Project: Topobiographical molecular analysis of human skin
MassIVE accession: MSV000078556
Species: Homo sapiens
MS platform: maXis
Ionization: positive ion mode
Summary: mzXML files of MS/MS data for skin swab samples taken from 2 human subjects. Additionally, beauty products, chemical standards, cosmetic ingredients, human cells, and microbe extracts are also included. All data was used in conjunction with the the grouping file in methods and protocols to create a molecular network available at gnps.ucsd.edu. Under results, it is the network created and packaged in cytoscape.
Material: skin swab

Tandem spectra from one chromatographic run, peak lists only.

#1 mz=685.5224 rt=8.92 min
(109.104 6);
(149.088 7);
(157.120 12);
(175.130 11);
(269.721 8);
(278.247 7);
(310.848 7);
(449.804 7);
(465.348 7);
(496.244 9);
(611.420 11);
(611.854 7);
(612.430 10);
(670.967 7);
(676.939 8);
(677.501 16);
(682.433 7);
(682.979 11);
(683.161 8);
(683.510 20);
(683.968 14);
(685.513 100)

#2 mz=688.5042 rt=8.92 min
(157.122 29);
(175.129 11);
(184.128 9);
(215.161 10);
(217.074 10);
(242.845 14);
(309.178 10);
(611.921 14);
(612.424 8);
(632.294 9);
(667.424 10);
(676.995 18);
(677.503 16);
(678.507 10);
(679.981 10);
(684.492 9);
(685.516 80);
(686.015 71);
(686.448 25);
(686.515 60);
(686.840 9);
(688.498 100)

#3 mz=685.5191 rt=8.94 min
(97.064 5);
(157.122 15);
(214.971 6);
(215.162 9);
(378.788 6);
(386.782 9);
(398.815 5);
(429.283 7);
(610.380 6);
(611.413 7);
(611.930 7);
(619.427 7);
(665.455 7);
(676.327 5);
(677.004 13);
(677.510 9);
(678.008 7);
(682.981 19);
(683.477 10);
(683.494 6);
(683.976 11);
(685.518 100)

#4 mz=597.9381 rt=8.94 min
(115.110 71);
(117.090 31);
(173.152 100);
(174.154 17);
(175.131 20);
(214.152 14);
(231.195 44);
(232.198 18);
(233.172 43);
(243.174 18);
(269.718 46);
(270.219 21);
(272.196 19);
(289.238 13);
(291.218 13);
(298.740 37);
(299.239 11);
(301.219 11);
(327.760 31);
(328.260 12);
(347.278 12);
(357.279 12)

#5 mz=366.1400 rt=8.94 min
(136.080 11);
(137.135 11);
(185.886 9);
(243.102 8);
(266.102 11);
(285.195 13);
(319.286 10);
(366.137 100)

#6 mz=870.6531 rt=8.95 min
(115.111 26);
(117.089 9);
(173.150 24);
(174.159 12);
(231.194 18);
(289.238 6);
(291.211 6);
(298.739 6);
(313.194 7);
(327.765 9);
(337.121 7);
(365.777 7);
(601.414 6);
(610.916 7);
(764.987 5);
(772.594 7);
(787.052 8);
(859.680 5);
(867.653 99);
(868.156 90);
(868.509 6);
(868.662 100)

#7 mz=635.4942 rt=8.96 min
(117.089 5);
(141.105 4);
(173.154 12);
(175.133 6);
(199.131 7);
(231.191 7);
(233.172 11);
(269.720 4);
(298.736 10);
(299.249 5);
(394.799 4);
(407.301 5);
(601.419 6);
(626.979 12);
(627.475 16);
(627.968 4);
(629.929 5);
(629.958 9);
(630.445 6);
(633.049 4);
(633.450 4);
(635.488 100)

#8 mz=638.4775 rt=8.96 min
(117.089 16);
(173.154 11);
(175.142 12);
(199.130 9);
(233.174 12);
(243.177 8);
(303.188 8);
(413.374 8);
(445.862 9);
(505.329 9);
(596.413 9);
(612.105 8);
(626.977 28);
(627.473 16);
(627.990 11);
(630.448 11);
(631.804 8);
(635.247 9);
(635.489 100);
(635.991 82);
(636.488 39);
(638.471 74)

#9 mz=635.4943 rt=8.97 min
(115.111 7);
(117.089 6);
(145.126 2);
(173.151 8);
(175.131 5);
(231.194 3);
(232.194 2);
(233.177 5);
(298.738 8);
(327.756 2);
(443.840 4);
(563.809 2);
(626.976 11);
(627.084 3);
(627.476 15);
(627.972 11);
(628.488 3);
(628.964 2);
(629.454 4);
(629.954 3);
(630.949 3);
(635.485 100)

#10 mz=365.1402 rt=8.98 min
(113.964 58);
(141.107 50);
(163.074 58);
(227.906 50);
(243.094 100);
(319.276 58);
(363.176 53)

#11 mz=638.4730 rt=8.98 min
(115.110 7);
(117.090 14);
(136.103 3);
(173.153 18);
(233.173 9);
(255.151 4);
(298.740 4);
(301.210 7);
(330.740 5);
(414.812 3);
(559.379 3);
(626.976 17);
(627.476 14);
(628.477 5);
(628.976 6);
(629.445 6);
(629.955 6);
(635.488 100);
(635.990 71);
(636.121 4);
(636.491 47);
(638.464 63)

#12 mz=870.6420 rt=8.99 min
(101.095 9);
(115.112 35);
(117.091 14);
(173.151 39);
(174.157 9);
(185.133 6);
(231.193 6);
(232.198 9);
(233.170 9);
(234.177 8);
(264.176 6);
(269.760 6);
(275.217 6);
(289.235 9);
(428.303 7);
(785.654 8);
(867.555 8);
(867.654 87);
(867.736 12);
(868.160 100);
(868.658 52);
(870.637 62)

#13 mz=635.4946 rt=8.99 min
(115.111 4);
(117.091 5);
(173.152 10);
(175.129 3);
(231.194 3);
(233.176 3);
(269.717 3);
(270.221 2);
(298.735 4);
(299.243 3);
(301.215 2);
(328.260 2);
(371.241 2);
(405.322 2);
(626.971 10);
(627.475 11);
(627.973 7);
(628.474 2);
(629.454 4);
(629.958 2);
(630.450 2);
(635.488 100)

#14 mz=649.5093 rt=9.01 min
(117.093 4);
(161.089 5);
(173.151 9);
(173.175 4);
(175.133 10);
(231.195 8);
(234.201 4);
(337.100 26);
(338.099 6);
(339.117 4);
(498.882 5);
(627.479 5);
(640.974 6);
(645.509 5);
(645.813 5);
(645.941 14);
(646.453 10);
(646.813 5);
(646.956 16);
(647.441 8);
(647.898 4);
(649.500 100)

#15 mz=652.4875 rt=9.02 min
(115.111 6);
(173.151 9);
(217.083 5);
(231.157 5);
(249.209 5);
(284.228 5);
(337.102 16);
(370.801 5);
(564.475 5);
(605.702 5);
(626.977 7);
(640.996 5);
(641.501 7);
(644.025 5);
(648.445 7);
(648.929 5);
(649.424 8);
(649.505 100);
(649.915 8);
(650.005 88);
(650.505 40);
(652.486 39)

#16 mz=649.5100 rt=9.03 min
(99.074 2);
(115.110 5);
(149.130 2);
(173.152 6);
(289.233 3);
(337.101 12);
(338.103 3);
(423.333 3);
(435.329 2);
(495.889 3);
(533.340 3);
(626.995 3);
(637.436 3);
(640.989 10);
(642.484 3);
(645.946 21);
(646.015 3);
(646.113 4);
(646.455 11);
(646.955 8);
(647.453 7);
(649.503 100)

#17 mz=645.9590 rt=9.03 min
(115.111 15);
(116.114 7);
(173.153 11);
(175.132 9);
(289.242 9);
(291.236 7);
(299.732 8);
(337.102 14);
(365.140 7);
(541.382 7);
(611.434 10);
(632.973 7);
(637.454 9);
(637.947 23);
(640.101 7);
(640.996 25);
(641.492 13);
(641.949 22);
(642.446 17);
(643.152 7);
(644.147 12);
(645.953 100)

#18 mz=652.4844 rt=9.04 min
(115.110 8);
(117.092 6);
(151.967 4);
(173.155 6);
(231.194 7);
(233.175 4);
(249.207 4);
(289.236 4);
(313.257 6);
(337.100 17);
(338.103 7);
(501.884 4);
(626.966 8);
(627.481 4);
(640.989 7);
(641.498 5);
(641.989 5);
(648.935 6);
(649.505 95);
(650.003 100);
(650.506 82);
(652.482 50)

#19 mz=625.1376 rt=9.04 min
(115.111 45);
(117.090 39);
(173.152 100);
(175.132 18);
(231.193 41);
(232.197 14);
(233.175 22);
(269.717 32);
(270.217 11);
(272.196 9);
(289.237 11);
(290.236 9);
(291.215 10);
(298.739 40);
(327.760 26);
(328.262 14);
(347.272 9);
(357.279 11);
(385.802 15);
(405.318 16);
(623.468 13);
(625.129 22)

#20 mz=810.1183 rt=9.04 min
(115.071 14);
(115.110 14);
(117.090 15);
(173.151 15);
(175.131 14);
(185.131 10);
(233.180 9);
(313.194 8);
(365.119 13);
(371.234 9);
(388.284 9);
(500.380 9);
(563.377 12);
(641.437 16);
(659.900 9);
(672.173 9);
(683.483 8);
(763.524 9);
(802.093 13);
(808.533 9);
(808.609 11);
(810.114 100)

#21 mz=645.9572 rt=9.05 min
(115.110 14);
(117.090 6);
(118.094 4);
(173.153 5);
(231.195 5);
(233.171 6);
(271.133 5);
(337.108 5);
(479.837 5);
(581.892 4);
(637.940 14);
(638.452 5);
(640.997 13);
(641.499 10);
(641.952 11);
(642.451 9);
(642.960 8);
(645.953 100)

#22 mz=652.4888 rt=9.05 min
(115.112 4);
(173.152 4);
(174.157 3);
(175.129 2);
(231.191 4);
(289.237 3);
(337.105 7);
(626.982 4);
(627.484 3);
(640.990 10);
(641.494 3);
(641.995 7);
(648.428 3);
(648.933 8);
(649.432 4);
(649.505 100);
(649.939 6);
(650.007 62);
(650.438 3);
(650.508 36);
(650.623 2);
(652.483 40)

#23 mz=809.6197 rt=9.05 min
(102.093 9);
(115.072 18);
(115.110 19);
(117.089 15);
(145.117 9);
(157.119 12);
(173.153 24);
(175.132 13);
(231.189 8);
(232.189 10);
(233.175 22);
(350.245 9);
(359.824 11);
(640.434 15);
(640.947 20);
(641.451 9);
(673.483 9);
(687.590 10);
(771.511 9);
(801.097 9);
(806.384 9);
(809.613 100)

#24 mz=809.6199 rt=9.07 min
(115.111 34);
(117.089 21);
(173.151 30);
(175.133 26);
(176.136 13);
(231.194 16);
(267.112 15);
(283.264 13);
(298.749 15);
(371.235 18);
(387.279 13);
(536.062 14);
(617.410 14);
(627.469 22);
(631.959 15);
(635.568 13);
(640.441 29);
(640.944 34);
(642.473 14);
(716.957 16);
(801.587 18);
(809.614 100)

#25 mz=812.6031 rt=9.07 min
(101.061 8);
(115.111 17);
(117.091 27);
(145.088 10);
(173.152 29);
(231.190 15);
(233.173 11);
(291.227 10);
(328.269 8);
(579.559 8);
(612.465 8);
(640.452 22);
(640.957 12);
(641.440 10);
(648.439 10);
(734.519 8);
(735.538 9);
(736.304 9);
(809.615 71);
(810.116 100);
(810.619 55);
(812.591 76)

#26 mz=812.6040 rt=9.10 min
(101.095 4);
(117.089 11);
(173.151 16);
(175.131 5);
(176.140 5);
(231.194 12);
(232.201 4);
(233.169 8);
(255.159 6);
(269.718 4);
(347.275 5);
(445.310 5);
(640.443 5);
(640.945 10);
(641.448 4);
(651.449 5);
(801.109 6);
(802.111 7);
(809.613 100);
(810.114 95);
(810.618 48);
(812.593 55)

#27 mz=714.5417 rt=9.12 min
(115.075 8);
(117.090 19);
(123.946 7);
(157.121 11);
(158.125 8);
(175.132 12);
(250.970 7);
(356.783 7);
(418.687 7);
(499.122 8);
(554.918 7);
(637.965 7);
(640.446 28);
(640.942 11);
(641.460 9);
(642.438 10);
(711.406 10);
(712.014 15);
(712.415 16);
(712.509 9);
(712.916 11);
(714.537 100)

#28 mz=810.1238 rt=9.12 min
(107.969 5);
(115.110 12);
(117.091 6);
(157.131 4);
(173.153 15);
(174.155 4);
(175.130 6);
(231.193 6);
(232.191 5);
(233.172 10);
(284.266 4);
(289.231 4);
(349.254 4);
(387.272 4);
(446.311 3);
(640.443 7);
(640.949 4);
(801.116 4);
(802.108 5);
(807.807 4);
(807.944 5);
(810.113 100)

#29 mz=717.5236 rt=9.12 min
(99.082 13);
(117.090 13);
(157.117 14);
(173.152 13);
(268.260 8);
(284.266 7);
(290.735 12);
(328.262 7);
(640.446 23);
(640.938 20);
(641.458 20);
(642.433 7);
(648.438 8);
(706.025 19);
(707.031 8);
(708.496 8);
(714.535 93);
(714.848 8);
(714.914 8);
(715.035 100);
(715.540 55);
(717.517 68)

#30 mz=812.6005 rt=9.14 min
(115.111 13);
(117.090 8);
(157.122 3);
(173.152 22);
(174.155 3);
(175.131 9);
(231.194 14);
(233.172 7);
(289.240 3);
(291.217 4);
(429.286 5);
(640.478 4);
(640.951 7);
(659.462 3);
(717.501 3);
(801.109 3);
(801.605 5);
(802.091 3);
(809.615 74);
(810.116 100);
(810.620 47);
(812.593 76)

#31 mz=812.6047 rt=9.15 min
(115.111 4);
(117.090 2);
(173.152 11);
(174.155 2);
(175.131 3);
(231.194 5);
(232.197 2);
(233.171 3);
(234.173 2);
(289.230 2);
(369.262 2);
(503.345 2);
(640.442 2);
(795.541 1);
(801.097 2);
(801.603 3);
(809.615 62);
(809.907 1);
(810.115 100);
(810.297 2);
(810.618 36);
(812.594 53)

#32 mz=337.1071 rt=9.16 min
(105.031 5);
(107.965 11);
(165.922 6);
(184.897 5);
(325.303 5);
(337.103 100)

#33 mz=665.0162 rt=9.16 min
(101.099 8);
(107.963 17);
(115.112 23);
(117.089 9);
(173.153 28);
(199.173 8);
(269.717 16);
(272.201 8);
(284.231 8);
(381.283 8);
(572.291 9);
(603.023 9);
(655.995 28);
(656.489 18);
(658.465 9);
(661.994 13);
(662.112 8);
(662.193 11);
(662.987 8);
(663.161 8);
(663.509 20);
(665.011 100)

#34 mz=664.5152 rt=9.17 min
(107.966 7);
(115.111 12);
(117.091 10);
(173.153 18);
(214.152 3);
(222.136 4);
(232.182 3);
(241.199 3);
(269.717 3);
(365.305 4);
(453.352 3);
(532.867 4);
(570.918 4);
(655.991 13);
(656.498 20);
(656.998 3);
(658.473 4);
(659.486 3);
(662.503 4);
(664.506 100)

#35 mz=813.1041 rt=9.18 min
(115.110 17);
(117.088 10);
(173.153 19);
(174.156 7);
(175.130 7);
(231.194 10);
(233.173 12);
(269.719 3);
(272.195 3);
(291.211 5);
(298.746 5);
(369.263 3);
(371.242 5);
(735.523 3);
(801.098 5);
(801.606 3);
(809.613 75);
(809.706 3);
(810.117 100);
(810.618 91);
(811.116 33);
(811.242 4)

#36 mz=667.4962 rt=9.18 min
(115.111 13);
(117.090 5);
(173.152 15);
(175.128 5);
(195.152 5);
(231.193 8);
(233.172 7);
(298.740 6);
(311.222 5);
(371.235 5);
(405.321 5);
(445.306 5);
(583.854 5);
(655.993 16);
(656.492 8);
(657.000 5);
(657.497 4);
(658.466 5);
(659.470 5);
(664.510 91);
(665.008 100);
(665.509 45)

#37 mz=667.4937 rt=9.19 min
(115.075 4);
(115.111 6);
(117.090 14);
(173.152 11);
(174.156 3);
(175.130 4);
(214.151 3);
(231.198 4);
(233.174 4);
(298.742 3);
(405.330 5);
(655.996 10);
(656.494 10);
(656.999 3);
(658.471 6);
(663.817 3);
(664.303 3);
(664.509 100);
(665.012 87);
(665.430 3);
(665.511 41);
(667.488 53)

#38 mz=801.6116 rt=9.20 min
(115.077 19);
(115.109 38);
(117.090 36);
(173.153 100);
(175.128 33);
(231.190 36);
(232.196 19);
(233.174 58);
(244.176 19);
(261.211 19);
(269.722 41);
(289.233 38);
(290.240 20);
(301.221 18);
(327.750 27);
(356.779 35);
(366.271 18);
(415.831 19);
(472.883 20);
(657.476 19);
(798.584 27);
(799.583 19)

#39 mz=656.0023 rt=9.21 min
(99.083 13);
(115.111 50);
(117.089 33);
(173.153 100);
(174.153 20);
(231.193 47);
(233.174 21);
(243.175 19);
(269.717 25);
(270.218 17);
(272.201 15);
(289.239 36);
(291.213 15);
(298.739 30);
(299.243 33);
(327.760 30);
(328.263 19);
(348.280 15);
(357.273 18);
(429.285 14);
(521.401 17);
(626.990 20)

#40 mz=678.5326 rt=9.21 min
(115.110 31);
(117.086 36);
(157.125 19);
(159.135 19);
(173.154 61);
(233.179 23);
(280.178 21);
(316.107 23);
(337.106 51);
(338.117 26);
(349.230 25);
(365.135 100);
(366.144 39);
(507.964 20);
(572.786 20);
(672.755 20);
(674.976 45);
(675.476 74);
(675.983 33);
(676.474 24);
(676.602 27);
(677.001 20)

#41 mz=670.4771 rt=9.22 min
(115.109 6);
(173.151 8);
(214.152 2);
(231.194 3);
(232.197 2);
(243.178 2);
(255.159 2);
(272.196 3);
(289.235 2);
(301.215 2);
(371.244 2);
(417.792 2);
(429.279 4);
(658.470 6);
(658.974 4);
(659.485 3);
(666.988 100);
(667.088 3);
(667.490 93);
(667.990 52);
(668.491 16);
(670.468 30)

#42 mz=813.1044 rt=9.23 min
(115.111 10);
(117.091 6);
(173.152 15);
(174.152 3);
(175.130 4);
(231.193 9);
(232.200 3);
(233.172 4);
(311.220 3);
(371.242 3);
(387.265 3);
(429.289 3);
(485.343 3);
(487.326 3);
(801.598 4);
(802.101 4);
(803.563 3);
(809.617 78);
(810.116 100);
(810.617 79);
(811.122 27);
(813.096 52)

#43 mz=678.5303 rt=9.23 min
(99.082 4);
(115.109 6);
(117.089 10);
(173.154 9);
(174.150 5);
(175.133 4);
(232.197 3);
(233.170 4);
(298.096 3);
(337.100 16);
(365.133 29);
(366.136 6);
(446.252 4);
(563.376 5);
(656.005 5);
(670.008 6);
(674.976 15);
(675.317 3);
(675.478 21);
(675.979 13);
(676.495 10);
(678.526 100)

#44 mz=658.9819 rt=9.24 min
(115.111 30);
(117.089 19);
(173.153 60);
(175.131 14);
(214.154 14);
(231.194 44);
(233.172 28);
(269.719 33);
(270.215 15);
(289.236 17);
(298.740 34);
(299.241 15);
(301.220 13);
(327.762 19);
(330.237 12);
(347.278 12);
(356.782 11);
(414.823 13);
(655.997 100);
(656.499 76);
(657.003 46);
(658.976 24)

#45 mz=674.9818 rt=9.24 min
(115.112 6);
(173.152 14);
(214.149 7);
(233.176 10);
(251.194 7);
(319.751 6);
(337.102 12);
(365.134 17);
(459.282 6);
(501.311 8);
(559.353 7);
(656.630 6);
(656.982 6);
(666.494 6);
(670.526 9);
(670.975 23);
(671.472 14);
(671.822 6);
(671.961 13);
(672.496 12);
(672.611 6);
(674.976 100)

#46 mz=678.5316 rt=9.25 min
(115.110 4);
(117.090 3);
(173.152 5);
(175.131 2);
(255.232 2);
(280.181 3);
(337.097 7);
(338.103 2);
(365.134 10);
(366.142 3);
(658.462 2);
(659.478 3);
(666.972 2);
(670.017 4);
(670.513 5);
(671.011 3);
(674.973 12);
(675.475 7);
(675.979 10);
(676.473 2);
(676.975 3);
(678.525 100)

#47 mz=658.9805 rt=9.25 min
(115.111 41);
(117.090 23);
(173.153 76);
(174.157 14);
(175.133 12);
(214.154 14);
(231.194 29);
(232.195 11);
(233.174 21);
(243.176 14);
(269.718 18);
(272.196 10);
(289.238 17);
(298.741 29);
(301.217 12);
(327.760 18);
(330.242 9);
(347.278 9);
(655.997 100);
(656.497 91);
(656.997 39);
(658.978 28)

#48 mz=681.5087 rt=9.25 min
(115.109 11);
(117.092 6);
(173.152 5);
(174.158 2);
(175.126 3);
(231.196 3);
(256.239 2);
(337.104 7);
(365.135 13);
(366.133 4);
(407.309 2);
(655.993 3);
(656.494 3);
(670.002 9);
(677.453 4);
(677.950 4);
(678.458 6);
(678.525 100);
(678.963 4);
(679.026 92);
(679.527 37);
(681.503 34)

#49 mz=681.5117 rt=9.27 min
(115.112 5);
(117.090 2);
(173.153 12);
(174.157 3);
(175.129 4);
(231.195 5);
(289.246 3);
(313.261 2);
(337.102 5);
(365.136 7);
(366.138 3);
(656.007 3);
(670.000 5);
(670.514 4);
(671.006 2);
(677.954 7);
(678.455 9);
(678.526 100);
(678.955 4);
(679.026 95);
(679.529 51);
(681.504 44)

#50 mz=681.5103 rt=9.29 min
(115.110 7);
(117.089 5);
(173.152 5);
(231.197 3);
(233.175 2);
(255.228 2);
(337.103 6);
(338.111 2);
(365.133 7);
(366.140 3);
(670.005 6);
(670.502 3);
(671.023 2);
(677.951 9);
(678.459 5);
(678.526 100);
(678.966 4);
(679.026 82);
(679.456 2);
(679.528 38);
(679.616 2);
(681.504 36)

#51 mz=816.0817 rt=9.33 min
(115.109 5);
(117.090 2);
(173.153 7);
(174.155 3);
(214.159 2);
(231.194 3);
(233.180 3);
(243.173 4);
(311.232 2);
(369.260 4);
(371.238 4);
(387.264 2);
(429.282 3);
(659.475 3);
(812.091 57);
(812.329 2);
(812.595 100);
(813.098 57);
(813.602 28);
(814.097 11);
(814.573 71);
(816.077 21)

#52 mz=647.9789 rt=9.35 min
(113.098 24);
(115.113 31);
(117.091 45);
(159.135 45);
(173.155 94);
(174.157 69);
(175.132 46);
(176.137 24);
(203.160 25);
(231.194 39);
(233.173 100);
(234.173 36);
(291.214 35);
(321.240 28);
(337.101 70);
(349.254 39);
(365.423 28);
(397.090 29);
(407.294 29);
(644.507 35);
(646.433 30);
(646.472 26)

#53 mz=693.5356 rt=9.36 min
(115.112 17);
(117.089 13);
(173.154 15);
(175.130 16);
(214.149 8);
(233.168 13);
(270.865 8);
(272.191 10);
(280.262 8);
(298.752 9);
(310.320 9);
(327.757 8);
(356.767 9);
(393.291 9);
(395.316 10);
(408.328 9);
(440.270 8);
(685.021 16);
(685.511 29);
(691.144 9);
(691.510 12);
(693.529 100)

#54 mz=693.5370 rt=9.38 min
(101.097 4);
(115.111 13);
(117.088 10);
(158.118 4);
(173.151 9);
(174.158 4);
(175.135 10);
(184.897 4);
(231.196 10);
(234.189 6);
(250.920 4);
(268.977 4);
(270.217 4);
(291.267 4);
(349.252 4);
(405.312 4);
(508.121 5);
(626.109 4);
(685.011 13);
(685.523 23);
(691.206 4);
(693.531 100)

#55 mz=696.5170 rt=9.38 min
(115.110 12);
(117.090 5);
(173.152 20);
(175.132 11);
(231.197 8);
(233.173 8);
(269.713 4);
(427.296 4);
(469.331 6);
(477.812 4);
(487.335 5);
(529.856 5);
(543.401 4);
(685.009 9);
(685.524 16);
(686.015 6);
(688.019 4);
(688.505 5);
(693.529 86);
(694.033 100);
(694.531 45);
(696.510 77)

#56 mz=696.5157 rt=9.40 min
(115.110 6);
(117.090 7);
(159.140 3);
(173.151 8);
(175.132 4);
(231.192 4);
(233.172 4);
(269.719 3);
(371.229 3);
(387.254 3);
(685.015 9);
(685.514 11);
(686.020 6);
(686.525 3);
(687.506 4);
(687.992 3);
(692.650 3);
(693.531 100);
(693.662 4);
(694.032 84);
(694.534 53);
(696.511 75)

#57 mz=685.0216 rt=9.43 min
(115.109 27);
(117.090 23);
(173.153 46);
(231.192 28);
(233.174 20);
(241.199 15);
(243.171 11);
(269.717 39);
(270.218 13);
(272.197 11);
(289.237 25);
(327.763 26);
(328.263 13);
(347.282 11);
(356.779 11);
(385.798 15);
(405.328 13);
(682.520 17);
(682.841 25);
(683.177 24);
(683.516 16);
(685.016 100)

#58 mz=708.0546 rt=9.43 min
(115.114 5);
(117.096 7);
(175.136 5);
(243.097 5);
(281.247 7);
(283.257 16);
(337.094 5);
(358.264 4);
(365.135 28);
(380.725 4);
(388.206 5);
(390.336 4);
(692.660 4);
(700.029 5);
(703.997 5);
(704.501 6);
(704.997 7);
(705.503 6);
(705.991 9);
(706.042 4);
(706.470 13);
(708.044 100)

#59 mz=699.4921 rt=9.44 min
(115.111 3);
(117.090 3);
(173.153 8);
(214.154 2);
(231.195 2);
(233.173 2);
(243.177 2);
(272.198 2);
(272.695 2);
(289.236 2);
(369.259 2);
(427.301 2);
(429.275 2);
(687.494 2);
(687.997 3);
(688.494 2);
(695.532 3);
(696.008 71);
(696.509 100);
(697.012 58);
(697.511 21);
(699.489 25)

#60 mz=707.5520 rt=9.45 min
(115.111 6);
(173.148 8);
(231.184 3);
(259.069 2);
(281.190 2);
(289.233 2);
(365.133 17);
(366.141 3);
(487.319 2);
(662.742 3);
(685.520 2);
(687.484 2);
(696.991 3);
(699.036 4);
(699.526 2);
(703.996 11);
(704.500 19);
(704.602 3);
(704.998 12);
(705.505 8);
(705.590 3);
(707.545 100)

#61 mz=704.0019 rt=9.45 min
(115.110 26);
(117.092 12);
(173.156 26);
(231.196 15);
(301.211 12);
(350.777 12);
(357.771 12);
(365.140 75);
(366.142 16);
(414.818 12);
(539.746 15);
(695.478 23);
(695.988 20);
(699.010 18);
(699.859 12);
(699.987 64);
(700.493 47);
(700.997 37);
(701.526 17);
(701.917 14);
(702.167 14);
(703.995 100)

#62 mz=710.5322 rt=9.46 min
(115.111 12);
(117.090 4);
(173.152 9);
(233.172 3);
(365.138 12);
(366.140 7);
(425.971 4);
(682.823 3);
(685.516 3);
(699.528 4);
(700.030 4);
(706.467 4);
(706.978 11);
(707.104 3);
(707.483 7);
(707.546 100);
(707.981 8);
(708.047 68);
(708.445 3);
(708.548 56);
(708.862 4);
(710.527 32)

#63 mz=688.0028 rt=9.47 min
(115.111 44);
(117.090 24);
(159.136 11);
(173.152 78);
(174.155 10);
(231.193 40);
(233.172 27);
(243.175 27);
(269.717 29);
(270.222 13);
(272.197 12);
(289.236 20);
(298.740 18);
(299.239 14);
(301.216 14);
(327.760 18);
(330.234 17);
(356.779 12);
(685.017 100);
(685.517 85);
(686.021 60);
(687.996 25)
